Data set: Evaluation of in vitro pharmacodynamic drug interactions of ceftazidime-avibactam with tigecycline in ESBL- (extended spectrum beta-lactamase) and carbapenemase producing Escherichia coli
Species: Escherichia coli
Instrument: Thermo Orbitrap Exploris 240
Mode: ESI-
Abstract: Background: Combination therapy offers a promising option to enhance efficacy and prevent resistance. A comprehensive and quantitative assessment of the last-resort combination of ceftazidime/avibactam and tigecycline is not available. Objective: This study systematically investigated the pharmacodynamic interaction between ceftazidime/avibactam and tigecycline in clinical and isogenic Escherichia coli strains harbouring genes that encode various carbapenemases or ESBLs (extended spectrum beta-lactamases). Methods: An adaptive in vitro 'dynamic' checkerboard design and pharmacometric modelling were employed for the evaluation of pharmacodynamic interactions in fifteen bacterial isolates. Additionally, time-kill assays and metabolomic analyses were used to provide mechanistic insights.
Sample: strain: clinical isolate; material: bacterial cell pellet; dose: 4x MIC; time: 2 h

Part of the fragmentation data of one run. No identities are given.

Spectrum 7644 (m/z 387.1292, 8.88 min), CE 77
strong (>30%): 59.0139 141.0172

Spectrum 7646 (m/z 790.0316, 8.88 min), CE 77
strong (>30%): 83.1105 228.5202 233.8211

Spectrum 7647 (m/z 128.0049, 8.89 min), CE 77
strong (>30%): 44.9983 45.9936 46.0016 59.0140 60.0172
medium (5-30%): 77.0032

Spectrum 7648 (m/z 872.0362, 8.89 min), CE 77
strong (>30%): 141.0172
medium (5-30%): 247.8079 305.0209 648.2906

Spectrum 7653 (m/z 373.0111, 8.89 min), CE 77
strong (>30%): 59.0139 127.0015 141.0172

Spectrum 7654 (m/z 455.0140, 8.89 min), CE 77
strong (>30%): 59.0139 127.0015 141.0171
weak (<5%): 209.0049

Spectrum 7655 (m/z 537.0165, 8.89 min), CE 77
strong (>30%): 59.0139 127.0015 141.0171
weak (<5%): 209.0047 223.0201

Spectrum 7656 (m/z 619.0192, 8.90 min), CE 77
strong (>30%): 127.0015 141.0172
medium (5-30%): 209.0049 223.0201
weak (<5%): 291.0081

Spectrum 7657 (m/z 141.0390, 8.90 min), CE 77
strong (>30%): 59.0139

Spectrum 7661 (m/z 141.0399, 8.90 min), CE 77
strong (>30%): 59.0139

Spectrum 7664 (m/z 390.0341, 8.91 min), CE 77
strong (>30%): 59.0139 61.9886 141.0173 143.0220
medium (5-30%): 60.0173 61.0184 128.8400 142.0206 143.9919 144.0249

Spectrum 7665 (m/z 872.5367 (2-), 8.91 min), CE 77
strong (>30%): 283.4207 305.0209 315.0255 594.4653 679.2614 846.9147 1044.3784

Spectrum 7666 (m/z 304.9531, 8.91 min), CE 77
strong (>30%): 59.0139 141.0172

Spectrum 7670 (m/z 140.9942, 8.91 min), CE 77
strong (>30%): 59.0139

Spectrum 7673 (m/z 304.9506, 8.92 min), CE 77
strong (>30%): 59.0139 141.0172

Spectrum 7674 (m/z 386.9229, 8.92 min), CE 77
strong (>30%): 59.0139 141.0172

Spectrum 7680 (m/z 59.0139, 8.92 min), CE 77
strong (>30%): 41.9550 59.0139

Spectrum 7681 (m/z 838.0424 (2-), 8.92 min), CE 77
strong (>30%): 154.1126 223.0200 305.0238 387.0237
medium (5-30%): 263.5115 741.5406

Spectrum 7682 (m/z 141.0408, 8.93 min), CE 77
strong (>30%): 59.0139

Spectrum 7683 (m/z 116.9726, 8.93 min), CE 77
strong (>30%): 59.0139
medium (5-30%): 97.8552 116.9733

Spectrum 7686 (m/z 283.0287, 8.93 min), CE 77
strong (>30%): 59.0140 201.0257
medium (5-30%): 118.9698 195.1364

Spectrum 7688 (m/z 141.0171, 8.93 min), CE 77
strong (>30%): 59.0139

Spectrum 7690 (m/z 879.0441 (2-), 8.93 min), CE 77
strong (>30%): 223.0202 305.0231
medium (5-30%): 387.0263

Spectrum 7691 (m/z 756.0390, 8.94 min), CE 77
strong (>30%): 83.0743 94.0839 97.1012 135.9262 321.9415

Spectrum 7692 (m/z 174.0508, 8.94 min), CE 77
strong (>30%): 92.0476
medium (5-30%): 59.0140

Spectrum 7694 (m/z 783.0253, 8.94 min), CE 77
strong (>30%): 127.0015 141.0171
medium (5-30%): 209.0037 223.0206 291.0082 305.0232

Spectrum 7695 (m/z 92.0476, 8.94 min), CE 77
strong (>30%): 92.0476
weak (<5%): 59.2798 62.3142 65.9763 72.3581

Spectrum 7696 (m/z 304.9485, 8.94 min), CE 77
strong (>30%): 59.0139 141.0172

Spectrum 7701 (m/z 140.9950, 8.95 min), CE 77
strong (>30%): 59.0140

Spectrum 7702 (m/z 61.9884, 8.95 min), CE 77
strong (>30%): 61.9885
medium (5-30%): 45.9936

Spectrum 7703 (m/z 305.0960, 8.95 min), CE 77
strong (>30%): 59.0139 141.0172

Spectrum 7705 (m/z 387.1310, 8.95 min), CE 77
strong (>30%): 59.0139 141.0172

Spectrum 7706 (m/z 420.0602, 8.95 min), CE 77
strong (>30%): 59.0139 92.0476 174.0508
medium (5-30%): 141.0173
weak (<5%): 54.8932 87.0985 93.9830 181.8177 202.7854 382.3501

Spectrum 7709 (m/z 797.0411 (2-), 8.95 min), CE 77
strong (>30%): 223.0201 305.0231
medium (5-30%): 387.0264

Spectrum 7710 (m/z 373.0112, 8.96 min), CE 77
strong (>30%): 59.0139 127.0015 141.0172

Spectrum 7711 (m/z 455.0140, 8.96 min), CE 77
strong (>30%): 59.0139 127.0015 141.0171

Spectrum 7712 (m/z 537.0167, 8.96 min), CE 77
strong (>30%): 59.0139 127.0015 141.0172
medium (5-30%): 209.0046
weak (<5%): 223.0206

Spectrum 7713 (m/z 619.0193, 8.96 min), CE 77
strong (>30%): 127.0014 141.0171
medium (5-30%): 209.0050 223.0208

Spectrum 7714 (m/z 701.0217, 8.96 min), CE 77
strong (>30%): 127.0015 141.0171
medium (5-30%): 209.0047 223.0197 291.0066
weak (<5%): 305.0221

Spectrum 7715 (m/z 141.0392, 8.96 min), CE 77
strong (>30%): 59.0139

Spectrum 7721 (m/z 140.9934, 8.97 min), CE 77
strong (>30%): 59.0139

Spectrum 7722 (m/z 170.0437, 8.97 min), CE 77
strong (>30%): 88.0405
medium (5-30%): 59.0140

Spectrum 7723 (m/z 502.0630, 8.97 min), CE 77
strong (>30%): 59.0139 92.0476 141.0171 174.0508
weak (<5%): 500.5502

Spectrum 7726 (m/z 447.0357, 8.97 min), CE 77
strong (>30%): 59.0139 118.9698 201.0257
medium (5-30%): 141.0177

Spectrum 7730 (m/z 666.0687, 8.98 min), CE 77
strong (>30%): 92.0476 141.0171 174.0507
medium (5-30%): 223.0219 256.0536
weak (<5%): 312.9246

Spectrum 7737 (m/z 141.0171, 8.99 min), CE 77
strong (>30%): 59.0139

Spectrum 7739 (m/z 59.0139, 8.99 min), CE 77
strong (>30%): 49.6782 59.0139

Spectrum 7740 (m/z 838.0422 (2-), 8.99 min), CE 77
strong (>30%): 214.9276 268.7749 305.0241

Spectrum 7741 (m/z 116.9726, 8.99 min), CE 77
strong (>30%): 59.0140
medium (5-30%): 73.0294

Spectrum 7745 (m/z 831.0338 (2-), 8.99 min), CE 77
strong (>30%): 174.0513 258.9190 348.0079 583.6833 804.4062 1221.8579
medium (5-30%): 272.7303 711.2835

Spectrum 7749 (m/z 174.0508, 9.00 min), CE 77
strong (>30%): 92.0477
medium (5-30%): 59.0140

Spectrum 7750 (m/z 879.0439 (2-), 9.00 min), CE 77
strong (>30%): 223.0204 305.0233 387.0262

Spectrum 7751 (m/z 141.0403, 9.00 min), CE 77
strong (>30%): 59.0139

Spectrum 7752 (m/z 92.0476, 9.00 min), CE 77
strong (>30%): 92.0477
weak (<5%): 40.7345

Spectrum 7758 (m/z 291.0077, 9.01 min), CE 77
strong (>30%): 59.0139 127.0015
medium (5-30%): 141.0171

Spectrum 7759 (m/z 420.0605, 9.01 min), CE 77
strong (>30%): 59.0139 92.0476 174.0508
medium (5-30%): 141.0172
weak (<5%): 172.9537

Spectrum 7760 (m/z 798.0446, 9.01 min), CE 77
strong (>30%): 141.0172
medium (5-30%): 142.0205 223.0204 224.0237 305.0236
weak (<5%): 306.0268

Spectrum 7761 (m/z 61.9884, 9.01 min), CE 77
strong (>30%): 61.9885
medium (5-30%): 45.9935

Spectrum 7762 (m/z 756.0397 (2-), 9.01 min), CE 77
strong (>30%): 280.9465 328.1115 347.6144 386.0014 392.8998 647.3987

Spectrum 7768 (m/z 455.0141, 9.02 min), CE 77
strong (>30%): 59.0139 127.0014 141.0172
weak (<5%): 209.0046
